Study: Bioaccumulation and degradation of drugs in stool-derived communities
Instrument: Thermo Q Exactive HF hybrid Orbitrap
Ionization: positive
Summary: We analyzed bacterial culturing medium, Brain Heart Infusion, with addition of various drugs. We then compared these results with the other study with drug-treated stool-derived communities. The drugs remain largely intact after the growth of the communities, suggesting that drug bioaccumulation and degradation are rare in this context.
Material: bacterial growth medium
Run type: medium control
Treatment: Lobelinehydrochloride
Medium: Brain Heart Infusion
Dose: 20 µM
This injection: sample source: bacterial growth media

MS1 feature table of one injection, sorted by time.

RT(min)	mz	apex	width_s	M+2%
1.75	266.8775	5.2e5	4	-
1.76	83.0608	4.5e6	4	-
1.76	268.1875	1.2e6	2	-
1.76	296.0328	8.6e5	6	-
1.76	209.1286	7.8e5	5	-
1.76	534.1034	4.0e5	3	-
1.76	230.1442	4.4e6	3	-
1.76	98.5124	2.5e6	17	-
1.76	113.7257	2.2e6	3	-
1.76	136.0483	1.3e6	4	-
1.76	229.0974	1.1e6	6	-
1.76	195.1606	1.1e6	3	-
1.76	327.0503	7.3e5	2	-
1.76	309.2286	5.6e5	4	-
1.76	193.0645	4.7e5	5	-
1.76	91.0547	4.3e5	11	-
1.77	440.1089	1.1e6	3	-
1.77	261.1446	1.0e6	5	-
1.77	213.9911	9.2e5	3	-
1.77	100.0874	7.1e5	2	-
1.77	60.0643	5.6e5	5	-
1.78	255.0176	1.2e6	4	-
1.78	269.1861	1.1e6	5	-
1.78	180.1018	3.5e5	6	-
1.78	127.0868	9.9e5	4	-
1.78	292.1292	9.5e5	3	-
1.79	110.0203	3.6e6	18	-
1.79	89.0424	3.4e6	4	-
1.79	106.0689	2.8e6	4	-
1.79	102.0916	2.9e6	5	-
1.79	103.8097	2.0e6	3	-
1.79	158.0271	1.5e6	29	-
1.79	60.0812	1.2e6	3	-
1.80	170.1290	6.7e5	3	-
1.80	164.0568	6.2e5	3	-
1.81	312.1917	1.8e6	5	-
1.81	183.9888	9.3e5	8	-
1.81	181.9882	8.2e5	10	-
1.81	97.9691	7.3e5	25	-
1.81	89.5072	6.2e5	6	-
1.81	186.9810	4.9e5	12	-
1.81	81.0339	2.6e6	4	-
1.81	247.1190	1.1e6	3	-
1.81	154.9903	8.8e5	21	-
1.81	313.1953	6.5e5	3	-
1.82	60.0814	2.0e6	3	-
1.82	273.1445	6.9e5	4	-
1.82	139.1231	5.0e5	4	-
1.83	207.2067	3.1e6	3	-
1.83	104.4056	2.6e6	4	-
1.83	103.8103	2.6e6	2	-
1.83	112.0870	8.9e5	3	-
1.83	141.0006	8.8e5	18	-
1.83	175.1191	5.9e5	18	-
1.83	154.1056	4.5e5	10	-
1.83	104.4077	1.2e6	3	-
1.83	328.9154	8.2e5	6	-
1.83	289.0118	6.1e5	3	-
1.83	210.0584	3.4e5	2	-
1.84	251.1755	1.5e6	4	-
1.84	330.0380	4.6e5	3	-
1.85	72.0813	3.8e6	4	-
1.85	156.1020	1.0e6	3	-
1.85	172.9563	3.8e5	3	-
1.85	85.0764	4.0e6	3	-
1.85	747.3717	3.1e6	4	-
1.85	214.1186	2.4e6	3	-
1.85	285.1599	1.3e6	3	-
1.85	142.1227	1.1e6	7	-
1.85	390.1761	9.3e5	4	-
1.85	158.1176	5.8e5	6	-
1.85	247.1079	5.1e5	4	-
1.85	270.0949	5.0e5	3	-
1.86	230.1024	4.5e6	4	-
1.86	104.1274	3.4e6	2	-
1.86	186.0761	2.7e6	3	-
1.86	180.1019	1.9e6	3	-
1.86	208.1809	1.4e6	3	-
1.86	170.0924	6.7e5	2	-
1.86	147.1128	6.6e5	9	-
1.86	469.2658	6.2e5	3	-
1.86	212.1030	6.0e5	6	-
1.86	311.1060	5.9e5	3	-
1.86	243.1453	5.5e5	5	-
1.86	272.1604	5.4e5	5	-
1.86	510.2921	4.9e5	2	-
1.86	128.0820	4.9e5	2	-
1.86	485.3083	4.6e5	2	-
1.86	274.2741	3.4e5	5	-
1.87	158.0925	1.7e6	2	-
1.87	272.1282	7.9e5	2	-
1.87	487.2764	6.3e5	4	-
1.87	212.0918	4.8e5	3	-
1.87	624.2463	4.7e5	6	-
1.87	313.2120	4.6e5	4	-
1.87	267.1705	3.6e5	4	-
1.87	279.1595	3.6e5	3	-
1.87	248.1129	3.5e5	3	-
1.87	199.1079	3.5e5	2	-
1.87	277.1288	3.4e5	3	-
1.88	197.1286	3.1e6	3	-
1.88	89.1158	6.3e5	5	-
1.88	609.3610	3.3e5	2	-
1.88	151.0754	2.1e6	3	-
1.88	168.1019	1.6e6	3	-
1.88	413.2395	4.8e5	5	-
1.88	307.1441	4.1e5	3	-
1.88	244.2021	3.8e5	3	-
1.88	249.1599	3.5e5	3	-
1.89	90.0553	2.3e6	8	-
1.89	86.0605	9.5e5	6	-
1.89	310.2125	8.1e5	3	-
1.89	220.1081	4.9e5	3	-
1.89	377.0432	4.8e5	2	-
1.89	328.1868	4.1e5	5	-
1.90	264.1133	1.1e6	2	-
1.90	378.2393	9.6e5	5	-
1.90	293.1134	8.0e5	3	-
1.90	416.3231	7.3e5	4	-
1.90	219.1128	6.1e5	7	-
1.90	651.3714	4.2e5	3	-
1.90	325.1870	4.0e5	2	-
1.90	354.1660	4.0e5	5	-
1.90	252.1707	3.4e5	3	-
1.90	230.1398	3.1e5	7	-
1.90	269.1860	3.8e6	6	-
1.90	176.0918	1.3e6	4	-
1.90	271.1439	8.8e5	3	-
1.90	489.3075	8.4e5	4	-
1.90	457.3388	8.0e5	4	-
1.90	305.1497	7.9e5	3	-
1.90	568.2979	7.0e5	4	-
1.90	347.1967	5.9e5	3	-
1.90	200.1031	3.6e5	3	-
1.90	126.0776	3.4e5	3	-
1.90	343.1292	3.2e5	2	-
1.91	505.2297	2.0e6	3	-
1.91	237.1598	1.6e6	3	-
1.91	275.1027	1.2e6	3	-
1.91	455.3230	1.1e6	5	-
1.91	182.0812	1.1e6	6	-
1.91	155.0815	1.1e6	3	-
1.91	261.1234	9.4e5	3	-
1.91	520.2408	6.7e5	3	-
1.91	398.2399	6.7e5	6	-
1.91	586.3815	6.4e5	3	-
1.91	127.0867	6.1e5	3	-
1.91	590.2834	5.9e5	3	-
1.91	100.1124	5.9e5	9	-
1.91	224.1283	5.8e5	5	-
1.91	372.2246	4.8e5	4	-
1.91	331.1977	4.3e5	4	-
1.91	503.2533	4.2e5	4	-
1.91	369.2137	3.8e5	5	-
1.91	150.0775	3.7e5	2	-
1.91	194.1176	3.5e5	6	-
1.91	136.0758	3.4e5	2	-
1.91	320.1716	3.2e5	5	-
1.91	335.1715	3.1e5	3	-
1.91	84.0450	3.1e5	13	-
1.92	324.2031	1.9e6	3	-
1.92	501.2714	8.0e5	2	-
1.92	542.2825	7.6e5	3	-
1.92	266.1865	6.7e5	3	-
1.92	324.1290	6.4e5	4	-
1.92	140.1070	6.4e5	3	-
1.92	312.1303	5.8e5	2	-
1.92	382.1838	5.4e5	3	-
1.92	196.1446	5.0e5	3	-
1.92	372.2129	4.7e5	4	-
1.92	239.1502	3.7e5	3	-
1.92	180.1131	3.3e5	4	-
1.92	523.2916	3.2e5	3	-
1.92	232.1544	2.3e6	3	-
1.92	120.0810	2.0e6	4	-
1.92	153.0408	1.9e6	3	-
1.92	169.2571	1.4e6	2	-
1.92	270.1449	1.0e6	4	-
1.92	329.0432	8.3e5	5	-
1.92	68.1300	8.1e5	3	-
1.92	66.1159	6.4e5	3	-
1.92	113.0712	6.2e5	3	-
1.92	581.3659	4.2e5	3	-
1.92	96.0447	3.7e5	11	-
1.92	251.1006	3.5e5	3	-
1.93	427.2189	2.3e6	3	-
1.93	74.0969	2.3e6	18	-
1.93	190.1074	2.2e6	5	16
1.93	134.0714	2.1e6	3	-
1.93	507.2818	2.0e6	3	-
1.93	264.1344	1.6e6	6	-
1.93	287.1713	1.3e6	3	-
1.93	324.0642	1.3e6	5	-
1.93	165.1023	1.2e6	3	-
1.93	203.0485	1.1e6	4	-
1.93	479.2115	1.0e6	4	-
1.93	399.2240	7.8e5	6	-
1.93	110.0603	6.9e5	3	-
1.93	275.1390	6.0e5	4	-
1.93	202.1803	6.0e5	3	-
1.93	211.1078	6.0e5	5	-
1.93	406.1974	5.9e5	3	-
1.93	62.7879	5.7e5	2	-
1.93	370.0697	5.5e5	5	-
1.93	230.1156	5.5e5	4	-
1.93	133.0722	5.2e5	3	-
1.93	144.1020	5.0e5	15	-
1.93	339.1664	4.7e5	5	-
1.93	84.1264	4.6e5	2	-
1.93	188.1394	4.6e5	3	-
1.93	225.1599	4.5e5	9	-
1.93	337.2236	4.4e5	3	-
1.93	269.1319	4.4e5	3	-
1.93	431.2654	4.3e5	5	-
1.93	103.0545	4.0e5	4	-
1.93	358.1976	4.0e5	10	-
1.93	326.1711	3.8e5	7	-
1.93	216.1231	3.7e5	3	-
1.93	302.1711	3.6e5	7	-
1.93	258.1450	3.6e5	4	-
1.93	554.2131	3.5e5	3	-
1.93	590.3290	3.5e5	2	-
1.93	588.3760	3.5e5	3	-
1.93	281.1860	3.1e5	5	-
1.94	138.0914	4.0e6	3	-
1.94	473.2764	3.8e6	3	-
1.94	222.1714	3.8e6	3	-
1.94	205.0642	2.2e6	3	-
1.94	479.2616	1.4e6	2	-
1.94	231.1339	1.1e6	9	-
1.94	366.2022	9.4e5	3	-
1.94	701.3867	5.9e5	3	-
1.94	114.0552	5.8e5	6	-
1.94	573.3035	5.5e5	3	-
1.94	641.3296	5.5e5	3	-
1.94	511.1492	5.1e5	4	-
1.94	141.0659	5.1e5	5	-
1.94	322.1871	4.4e5	2	-
1.94	265.1181	4.2e5	5	-
1.94	449.2010	3.1e5	4	-
1.95	544.2406	2.0e6	3	-
1.95	128.1072	1.5e6	4	-
1.95	221.1034	1.4e6	3	-
1.95	392.2548	1.2e6	4	-
1.95	223.1442	8.4e5	4	-
1.95	146.1289	5.8e5	3	-
1.95	115.0869	5.2e5	3	-
1.95	91.0546	4.5e5	8	-
1.95	338.1827	4.3e5	3	-
1.95	259.1443	3.7e5	6	-
1.95	234.1336	3.5e5	5	-
1.95	274.1762	3.1e5	3	-
1.95	125.0711	4.3e6	4	7
1.95	203.1027	3.0e6	4	-
1.95	303.1704	2.1e6	5	-
1.95	262.0976	1.9e6	2	-
1.95	604.3344	9.4e5	3	-
1.95	295.1290	9.0e5	3	-
1.95	245.1286	6.5e5	3	-
1.95	230.1864	5.8e5	3	-
1.95	198.1126	4.9e5	3	-
1.95	574.2870	4.4e5	2	-
1.95	257.1497	3.8e5	6	-
1.95	374.1825	3.8e5	2	-
1.95	631.2510	3.7e5	2	-
1.95	228.1343	3.5e5	5	-
1.95	254.1177	3.4e5	2	-
1.95	342.1812	3.4e5	5	-
1.95	228.0977	3.3e5	2	-
1.95	463.1013	3.2e5	4	-
1.95	416.0542	3.1e5	2	-
1.96	172.1081	2.2e6	2	-
1.96	239.1755	2.0e6	2	-
1.96	70.0656	1.8e6	2	-
1.96	475.2929	1.4e6	3	-
1.96	206.0847	1.2e6	3	-
1.96	242.1863	1.2e6	2	-
1.96	151.0867	1.2e6	2	-
1.96	248.1395	6.2e5	5	-
1.96	193.0973	5.4e5	2	-
1.96	572.3657	4.7e5	3	-
1.96	428.2504	4.2e5	3	-
1.96	553.3790	3.6e5	8	-
1.96	218.0924	3.5e5	5	-
1.96	332.1817	3.3e5	6	-
1.97	402.3077	2.3e6	3	-
1.97	175.0867	2.1e6	2	-
1.97	60.0643	2.0e6	8	-
1.97	283.1289	7.9e5	2	-
1.97	184.0969	7.4e5	2	-
1.97	318.2176	6.7e5	2	-
1.97	60.0580	6.1e5	10	-
1.97	259.1036	5.6e5	2	-
1.97	434.2770	5.4e5	3	-
1.97	160.1333	5.3e5	5	-
1.97	442.3106	5.3e5	10	-
1.97	443.3234	5.0e5	5	-
1.97	275.1601	4.8e5	8	-
1.97	280.9957	4.7e5	5	-
1.97	208.1557	4.6e5	2	-
1.97	512.2872	4.5e5	5	-
1.97	150.0662	4.4e5	2	-
1.97	225.0847	4.2e5	3	-
1.97	246.1336	4.2e5	8	-
1.97	443.2501	3.2e5	9	-
1.97	211.1191	1.4e6	2	-
1.97	313.1548	1.3e6	4	-
1.97	117.1025	9.4e5	2	-
1.97	177.1387	6.0e5	3	-
1.97	84.0561	5.7e5	2	-
1.97	390.1762	4.8e5	3	-
1.97	75.0688	4.1e5	2	-
1.98	127.1231	4.5e6	1	-
1.98	298.1148	9.5e5	4	-
1.98	138.1027	8.0e5	3	-
1.98	221.0921	8.0e5	5	-
1.98	147.0553	7.1e5	3	-
1.98	213.1598	5.1e5	6	-
1.98	152.0820	3.2e5	5	-
1.99	285.1346	4.2e6	2	-
1.99	169.0972	3.4e6	2	-
1.99	200.0918	2.1e6	3	-
1.99	81.0174	1.6e6	20	-
1.99	303.1338	1.2e6	2	-
1.99	215.0485	9.2e5	5	-
1.99	554.3301	8.7e5	5	-
1.99	473.3448	7.9e5	2	-
1.99	148.1081	3.9e5	5	-
1.99	252.1474	2.9e6	2	-
1.99	62.7869	2.9e6	2	-
1.99	131.0947	2.7e6	2	-
1.99	62.7879	2.0e6	2	-
1.99	594.3979	1.6e6	2	-
1.99	109.0763	1.5e6	3	-
1.99	299.1965	1.3e6	4	-
1.99	625.3671	9.8e5	2	-
1.99	110.0715	8.2e5	2	-
1.99	626.3686	7.0e5	2	-
1.99	273.1325	6.2e5	2	-
1.99	351.0750	6.0e5	3	-
1.99	231.1449	5.4e5	2	-
1.99	291.1162	4.9e5	2	-
1.99	223.1553	3.9e5	2	-
1.99	279.1595	3.9e5	8	-
1.99	130.5146	3.2e5	2	-
2.00	746.4198	3.9e6	2	15
2.00	264.1708	2.8e6	3	-
2.00	441.3072	2.1e6	5	-
2.00	370.2085	2.0e6	2	-
2.00	552.3757	1.3e6	7	-
2.00	186.0873	1.3e6	3	-
2.00	100.0508	1.2e6	2	-
2.00	158.0925	5.1e5	3	-
2.00	215.1027	4.9e5	4	-
2.00	219.1241	4.6e5	2	-
2.00	534.2327	4.5e5	3	-
2.00	839.5236	4.3e5	3	-
2.00	63.0378	4.3e5	2	-
2.00	495.3293	4.2e5	3	-
2.00	550.1962	4.0e5	3	-
2.00	235.1078	4.0e5	2	-
2.00	81.0452	3.9e5	3	-
2.00	189.1024	3.7e5	2	-
2.00	301.1663	3.6e5	2	-
2.00	124.0700	3.1e5	3	-
2.01	169.0608	1.8e6	2	-
2.01	518.2588	1.4e6	3	-
2.01	333.1810	1.1e6	2	-
2.01	273.1598	9.3e5	2	-
2.01	99.0556	9.0e5	2	-
2.01	252.1700	7.6e5	3	-
2.01	198.1601	6.2e5	3	-
2.01	116.1073	5.2e5	3	-
2.01	271.1442	4.9e5	3	-
2.01	871.4933	4.5e5	3	-
2.01	358.1871	4.3e5	2	-
2.01	124.0672	4.2e5	3	-
2.01	541.3350	3.8e5	2	-
2.01	282.1336	3.2e5	3	-
2.01	740.4557	3.6e6	2	-
2.01	74.0605	3.3e6	1	-
2.01	247.1190	1.9e6	2	-
2.01	627.3174	1.7e6	2	-
2.01	362.1936	1.6e6	3	-
2.01	196.0969	1.2e6	2	-
2.01	671.4138	9.3e5	2	-
2.01	241.1547	7.4e5	4	-
2.01	429.3071	7.1e5	4	-
2.01	588.4334	6.7e5	2	-
2.01	221.1285	6.3e5	4	-
2.01	390.2235	5.1e5	6	-
2.01	199.1190	4.3e5	2	-
2.01	470.2614	3.6e5	7	-
2.01	335.1970	3.5e5	2	-
2.01	305.1974	3.1e5	5	-
2.02	139.0867	4.6e6	3	-
2.02	419.2152	2.9e6	2	-
2.02	200.1030	2.6e6	2	-
2.02	239.1391	1.5e6	3	-
2.02	310.1874	7.1e5	2	-
